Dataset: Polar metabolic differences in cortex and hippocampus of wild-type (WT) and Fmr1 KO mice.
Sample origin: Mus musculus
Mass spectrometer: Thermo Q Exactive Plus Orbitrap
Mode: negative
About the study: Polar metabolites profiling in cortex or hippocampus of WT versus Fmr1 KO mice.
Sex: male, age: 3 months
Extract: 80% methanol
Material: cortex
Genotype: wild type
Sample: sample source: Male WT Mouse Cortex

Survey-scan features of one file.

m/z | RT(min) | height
182.012 | 6.03 | 4.9e4
142.065 | 6.03 | 4.0e4
329.048 | 6.03 | 3.6e4
379.100 | 6.04 | 5.3e4
230.103 | 6.06 | 1.9e5
143.045 | 6.06 | 1.4e5
155.082 | 6.06 | 1.2e5
127.050 | 6.06 | 9.2e4
264.088 | 6.06 | 7.7e4
192.033 | 6.06 | 6.2e4
305.081 | 6.06 | 4.9e4
351.050 | 6.06 | 4.2e4
243.146 | 6.06 | 3.7e4
225.064 | 6.08 | 8.6e4
167.057 | 6.08 | 4.8e4
206.163 | 6.08 | 4.4e4
436.965 | 6.08 | 4.2e4
79.956 | 6.10 | 2.2e5
126.019 | 6.10 | 2.1e5
74.023 | 6.10 | 1.9e5
136.039 | 6.10 | 1.2e5
82.028 | 6.10 | 1.1e5
71.012 | 6.10 | 9.0e4
228.088 | 6.10 | 6.6e4
175.024 | 6.10 | 5.9e4
113.034 | 6.10 | 4.3e4
336.057 | 6.13 | 7.7e4
319.097 | 6.13 | 7.0e4
159.077 | 6.13 | 4.8e4
209.054 | 6.13 | 4.3e4
100.984 | 6.13 | 3.8e4
121.028 | 6.15 | 3.1e5
338.073 | 6.15 | 1.3e5
199.015 | 6.15 | 5.2e4
358.988 | 6.15 | 4.3e4
393.072 | 6.15 | 3.7e4
115.075 | 6.18 | 2.8e5
116.034 | 6.18 | 2.0e5
104.034 | 6.18 | 5.9e4
84.044 | 6.18 | 5.0e4
